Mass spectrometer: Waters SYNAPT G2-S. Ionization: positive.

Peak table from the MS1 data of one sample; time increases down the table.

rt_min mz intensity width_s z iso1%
4.77 191.144 8.0e2 23 - -
4.77 181.085 6.6e2 23 - -
4.77 181.070 5.3e2 24 - -
4.77 193.929 3.2e2 28 - -
4.77 201.888 3.1e2 107 - -
4.77 214.921 2.7e2 32 - -
4.77 247.893 2.7e2 20 - -
4.83 159.957 8.6e2 69 - -
4.83 195.931 1.4e2 43 - -
4.91 391.132 1.2e3 16 - -
4.91 457.202 1.0e3 16 - -
4.91 151.922 9.1e2 123 - -
4.91 208.943 7.2e2 51 - -
4.91 114.971 7.2e2 173 - -
4.91 186.956 1.8e2 39 - -
4.91 262.857 1.6e2 28 - -
4.97 283.085 1.4e3 24 - -
4.97 191.106 9.3e2 16 - -
4.97 149.096 7.3e2 20 - -
4.97 214.918 5.1e2 64 - -
4.97 247.892 2.4e2 39 - -
4.97 317.120 2.3e2 36 - -
4.97 357.841 1.9e2 67 - -
5.04 181.087 1.3e3 20 - -
5.04 553.237 1.2e3 31 1 48
5.04 385.146 1.2e3 24 - -
5.04 117.935 9.3e2 103 - -
5.04 191.940 7.0e2 84 - -
5.04 181.933 5.5e2 139 - -
5.04 213.110 4.9e2 28 - -
5.04 166.959 4.3e2 32 - -
5.04 309.936 3.7e2 49 - -
5.04 173.984 1.8e2 47 - -
5.04 152.059 1.6e2 28 - -
5.10 236.939 1.0e3 148 - -
5.10 218.928 9.1e2 168 - -
5.10 130.967 8.0e2 159 - -
5.10 177.055 7.3e2 31 - -
5.10 193.088 6.2e2 28 - -
5.10 263.090 3.8e2 28 - -
5.10 245.076 3.2e2 75 - -
5.10 112.967 2.3e2 39 - -
5.10 113.940 2.1e2 43 - -
5.10 217.087 1.6e2 35 - -
5.16 207.102 1.1e3 15 - -
5.16 179.918 4.7e2 115 - -
5.16 250.900 4.7e2 151 - -
5.16 288.922 2.8e2 35 - -
5.16 115.968 2.3e2 20 - -
5.16 227.884 1.7e2 39 - -
5.24 297.166 1.0e3 36 - -
5.24 235.170 9.3e2 16 - -
5.24 112.956 9.2e2 160 - -
5.24 201.956 6.5e2 120 - -
5.24 223.907 6.1e2 168 - -
5.24 217.159 4.9e2 16 - -
5.24 237.935 4.6e2 92 - -
5.24 184.885 3.3e2 87 - -
5.24 196.912 3.1e2 47 - -
5.24 307.860 2.9e2 75 - -
5.24 207.985 2.1e2 24 - -
5.24 125.072 1.5e2 28 - -
5.29 208.944 7.2e2 76 - -
5.29 641.485 6.5e2 28 - -
5.29 239.060 3.7e2 43 - -
5.29 207.112 3.2e2 112 - -
5.29 143.959 2.1e2 64 - -
5.37 133.065 1.2e3 16 - -
5.37 131.951 5.2e2 192 - -
5.37 149.060 4.1e2 43 - -
5.43 203.107 1.2e3 24 - -
5.43 305.186 1.1e3 56 - -
5.43 175.075 1.1e3 20 - -
5.43 142.966 9.0e2 56 - -
5.43 393.148 7.7e2 33 - -
5.43 770.176 5.3e2 21 - -
5.43 209.928 4.6e2 171 - -
5.43 166.958 4.0e2 39 - -
5.43 194.928 3.0e2 56 - -
5.43 145.930 2.5e2 75 - -
5.43 361.146 2.0e2 36 - -
5.43 169.101 1.8e2 28 - -
5.51 641.654 1.1e3 12 - -
5.51 331.209 8.7e2 36 - -
5.51 769.580 8.2e2 15 - -
5.51 769.982 7.9e2 20 - -
5.51 245.894 7.3e2 87 - -
5.51 163.076 5.0e2 16 - -
5.51 770.188 4.2e2 23 - -
5.51 171.100 4.0e2 20 - -
5.51 769.378 3.6e2 43 - -
5.51 286.921 3.5e2 79 - -
5.56 409.146 1.3e3 15 - -
5.62 295.153 1.2e3 24 - -
5.62 345.188 1.2e3 20 - -
5.62 158.003 2.5e2 71 - -
5.62 222.960 2.2e2 39 - -
5.62 195.120 1.7e2 39 - -
5.70 129.067 1.1e3 13 - -
5.70 125.096 9.3e2 28 - -
